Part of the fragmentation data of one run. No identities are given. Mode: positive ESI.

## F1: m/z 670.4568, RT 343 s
m/z 670.4531, 100 / 668.4967, 10 / 668.4567, 8 / 668.3276, 5 / 668.1254, 47 / 667.7866, 63 / 667.5071, 21 / 667.4550, 46 / 666.7881, 6 / 660.2974, 5 / 365.1355, 10 / 145.1202, 5 / 143.1047, 5 / 115.0700, 6.

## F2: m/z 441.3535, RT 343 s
m/z 441.3562, 100 / 439.3542, 12 / 439.3100, 9 / 427.3542, 9 / 425.3426, 7 / 409.3541, 4 / 311.2344, 3 / 273.1823, 6 / 251.1756, 7 / 211.1517, 3 / 199.1314, 6 / 191.1072, 5 / 173.1267, 4 / 95.0821, 5.

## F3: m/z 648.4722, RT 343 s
m/z 645.4313, 6 / 338.1077, 13 / 337.1046, 100 / 291.2144, 5 / 233.1781, 9 / 204.1539, 4 / 195.1474, 6 / 175.1331, 15 / 166.1274, 8 / 137.1070, 5 / 117.0866, 20 / 115.0703, 8 / 108.0829, 16 / 99.0768, 4.

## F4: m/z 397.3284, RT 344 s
m/z 397.3315, 100 / 395.3701, 24 / 395.3103, 6 / 355.3014, 4 / 337.1127, 8 / 314.1496, 5 / 275.2745, 5 / 263.2407, 5 / 255.2139, 5 / 185.1293, 8 / 177.1273, 3 / 125.1184, 4 / 111.1141, 3 / 81.0654, 4.

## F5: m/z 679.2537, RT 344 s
m/z 677.4503, 7 / 676.6003, 3 / 676.4896, 2 / 367.1487, 3 / 366.1372, 23 / 365.1373, 100 / 349.2587, 3 / 339.1108, 3 / 338.1056, 13 / 337.1032, 61 / 279.1518, 2 / 273.1944, 2 / 217.1032, 2 / 133.0999, 3.

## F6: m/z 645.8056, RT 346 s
m/z 643.4846, 17 / 643.4385, 19 / 337.1039, 77 / 291.2157, 25 / 233.1764, 19 / 206.1397, 13 / 200.1208, 15 / 175.1297, 49 / 166.1274, 15 / 137.1035, 37 / 117.0872, 100 / 108.0812, 26 / 99.0763, 17 / 87.0384, 30.

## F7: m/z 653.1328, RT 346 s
m/z 339.1107, 4 / 338.1078, 16 / 337.1043, 100 / 233.1739, 2 / 215.1472, 3 / 195.8123, 2 / 175.1296, 5 / 166.1227, 2 / 157.1195, 3 / 137.1040, 5 / 117.0887, 6 / 108.0822, 6.

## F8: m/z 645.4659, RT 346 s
m/z 643.4387, 13 / 337.1038, 27 / 291.2122, 13 / 258.1592, 12 / 233.1750, 25 / 229.1440, 20 / 175.1316, 41 / 166.1260, 24 / 157.1222, 14 / 137.1036, 15 / 117.0883, 100 / 115.0743, 22 / 108.0829, 35 / 87.0388, 21.

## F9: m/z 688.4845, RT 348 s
m/z 686.4623, 29 / 685.4775, 59 / 621.4215, 32 / 447.2914, 35 / 389.2546, 29 / 313.2048, 27 / 302.2057, 65 / 244.1684, 60 / 215.1495, 26 / 186.1237, 100 / 175.1315, 71 / 157.1016, 84 / 117.0869, 63 / 99.0774, 40.

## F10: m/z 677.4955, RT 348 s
m/z 675.4871, 6 / 366.1409, 22 / 365.1365, 100 / 338.1097, 8 / 337.1058, 51 / 291.2118, 7 / 233.1782, 9 / 204.1528, 12 / 175.1313, 21 / 157.1218, 6 / 137.1042, 15 / 117.0889, 18 / 108.0821, 15 / 99.0769, 5.

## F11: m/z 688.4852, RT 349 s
m/z 686.4534, 31 / 685.4832, 52 / 621.4187, 39 / 505.3426, 31 / 447.2950, 31 / 389.2499, 47 / 273.1881, 37 / 244.1655, 63 / 233.1744, 44 / 215.1425, 75 / 186.1223, 100 / 175.1307, 45 / 157.1018, 39 / 117.0891, 43.

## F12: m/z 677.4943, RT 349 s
m/z 675.4873, 7 / 366.1413, 21 / 365.1369, 100 / 338.1079, 10 / 337.1063, 67 / 262.1932, 9 / 233.1743, 12 / 204.1521, 12 / 175.1295, 18 / 166.1275, 8 / 137.1058, 17 / 117.0871, 15 / 115.0716, 7 / 108.0811, 8.

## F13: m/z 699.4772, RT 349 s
m/z 699.4758, 100 / 697.5672, 4 / 697.5105, 4 / 696.9915, 3 / 696.6629, 2 / 695.9343, 2 / 683.4286, 2 / 447.3051, 2 / 389.7717, 2 / 337.1046, 8 / 302.2080, 1 / 233.1706, 2 / 117.0843, 2 / 87.0413, 1.

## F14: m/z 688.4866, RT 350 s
m/z 685.4612, 50 / 621.4225, 41 / 447.2945, 74 / 389.2530, 91 / 273.1889, 45 / 244.1655, 85 / 233.1746, 41 / 215.1432, 86 / 186.1211, 100 / 175.1321, 86 / 157.1175, 44 / 117.0870, 79 / 115.0706, 69 / 81.0268, 41.

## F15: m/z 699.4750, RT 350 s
m/z 699.4774, 100 / 697.5649, 2 / 697.4651, 5 / 696.9968, 4 / 696.6469, 2 / 696.5056, 3 / 695.4830, 3 / 447.2825, 3 / 407.2829, 2 / 337.1072, 3 / 281.1315, 2 / 273.1854, 4 / 214.1299, 3 / 175.1337, 3.

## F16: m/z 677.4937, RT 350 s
m/z 366.1386, 25 / 365.1363, 100 / 338.1104, 7 / 337.1040, 40 / 262.1960, 8 / 233.1754, 10 / 204.1541, 6 / 175.1339, 9 / 166.1261, 7 / 117.0886, 7 / 115.0725, 3 / 108.0831, 8 / 99.0757, 5 / 87.0407, 4.

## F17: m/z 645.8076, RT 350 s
m/z 643.4503, 21 / 337.1033, 100 / 234.1764, 14 / 233.1750, 34 / 176.1346, 19 / 175.1308, 50 / 166.1213, 12 / 157.1217, 15 / 137.1050, 36 / 117.0878, 65 / 115.0705, 12 / 108.0824, 58 / 101.0921, 16 / 99.0769, 24.

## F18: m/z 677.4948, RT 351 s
m/z 675.4664, 4 / 366.1406, 22 / 365.1361, 100 / 338.1060, 6 / 337.1037, 48 / 234.1772, 4 / 233.1793, 5 / 204.1529, 4 / 175.1346, 7 / 137.1049, 5 / 117.0863, 9 / 115.0695, 6 / 108.0820, 5 / 99.0761, 3.

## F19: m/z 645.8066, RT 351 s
m/z 643.4827, 14 / 425.3106, 12 / 337.1065, 64 / 234.1694, 13 / 233.1738, 29 / 175.1314, 95 / 166.1276, 17 / 157.1203, 19 / 137.1047, 24 / 117.0878, 100 / 115.0720, 32 / 108.0816, 81 / 99.0763, 12 / 87.0406, 14.

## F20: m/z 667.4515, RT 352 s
m/z 667.4521, 100 / 665.5269, 11 / 665.4464, 12 / 664.4831, 11 / 643.5951, 7 / 389.2570, 10 / 387.2458, 8 / 365.1337, 11 / 247.8305, 8 / 233.1816, 7 / 214.1266, 7 / 203.1092, 7 / 108.0802, 9 / 81.0268, 8.

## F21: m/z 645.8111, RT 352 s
m/z 643.4716, 17 / 337.1086, 75 / 291.2180, 17 / 234.1794, 15 / 233.1727, 44 / 175.1309, 73 / 166.1260, 41 / 157.1217, 18 / 137.1035, 30 / 117.0861, 100 / 115.0698, 18 / 108.0816, 57 / 99.0735, 20 / 87.0399, 22.

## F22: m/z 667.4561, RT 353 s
m/z 667.4556, 100 / 665.5574, 5 / 665.4848, 10 / 665.4158, 7 / 664.4615, 4 / 622.4045, 4 / 505.3357, 4 / 429.1009, 5 / 365.1357, 9 / 313.1936, 4 / 262.1925, 7 / 186.1209, 5 / 175.1334, 10 / 117.0844, 7.

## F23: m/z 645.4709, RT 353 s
m/z 643.5882, 15 / 643.4814, 26 / 337.1068, 27 / 291.2157, 32 / 233.1738, 68 / 175.1314, 70 / 166.1269, 23 / 137.1042, 65 / 117.0873, 100 / 115.0715, 43 / 108.0816, 62 / 101.0906, 29 / 99.0757, 31 / 87.0396, 19.

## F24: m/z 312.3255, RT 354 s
m/z 312.3266, 100 / 310.3438, 7 / 310.2040, 3 / 303.2011, 2 / 277.9962, 2 / 271.0880, 4 / 267.0309, 3 / 238.1482, 3 / 181.1223, 2 / 171.9635, 4 / 170.0911, 3 / 165.1348, 2 / 149.0584, 20 / 142.9465, 2.

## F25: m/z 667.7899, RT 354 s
m/z 667.7891, 100 / 665.4659, 4 / 664.4633, 5 / 496.8165, 5 / 438.2849, 3 / 409.2702, 5 / 365.1292, 6 / 359.0255, 4 / 273.1886, 3 / 248.1689, 4 / 233.1736, 4 / 175.1317, 4 / 166.1267, 4 / 108.0799, 4.

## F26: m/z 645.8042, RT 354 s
m/z 643.4693, 25 / 483.3518, 22 / 337.1061, 97 / 291.2168, 20 / 233.1796, 39 / 175.1310, 96 / 166.1254, 28 / 157.1201, 22 / 137.1051, 36 / 117.0863, 100 / 115.0719, 49 / 108.0815, 98 / 99.0781, 40 / 87.0392, 38.

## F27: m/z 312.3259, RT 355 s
m/z 312.3262, 100 / 310.3532, 32 / 296.1227, 5 / 234.8609, 7 / 223.0542, 5 / 200.0962, 7 / 193.1196, 6 / 187.0798, 5 / 171.9845, 6 / 149.0562, 44 / 139.9917, 10 / 133.1075, 5 / 105.0338, 5 / 97.0995, 5.

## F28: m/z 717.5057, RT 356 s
m/z 715.5339, 39 / 621.4188, 45 / 563.3691, 34 / 505.3443, 28 / 389.2508, 58 / 302.7086, 30 / 302.2060, 37 / 273.1891, 46 / 244.1616, 54 / 233.1757, 51 / 215.1403, 100 / 186.1219, 71 / 175.1367, 47 / 117.0861, 44.

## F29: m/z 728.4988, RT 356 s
m/z 728.4984, 100 / 726.0122, 5 / 725.5411, 4 / 725.4863, 4 / 724.9883, 4 / 724.9682, 4 / 505.3325, 4 / 337.1046, 16 / 273.1882, 4 / 233.1772, 6 / 215.1481, 4 / 175.1328, 5 / 166.1244, 4 / 108.0812, 4.

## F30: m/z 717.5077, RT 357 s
m/z 715.5327, 33 / 505.3340, 41 / 302.7104, 33 / 273.1876, 47 / 244.1665, 42 / 233.1721, 45 / 215.1436, 67 / 186.1223, 100 / 175.1324, 33 / 157.1068, 41 / 117.0893, 65 / 115.0721, 45 / 101.0940, 32 / 99.0779, 67.

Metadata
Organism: Homo sapiens
Instrument: maXis
Study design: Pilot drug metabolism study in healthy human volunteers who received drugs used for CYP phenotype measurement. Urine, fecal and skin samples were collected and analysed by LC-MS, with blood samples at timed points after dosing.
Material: skin
Clinical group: healthy
Title: DrugMetabolism
Tags: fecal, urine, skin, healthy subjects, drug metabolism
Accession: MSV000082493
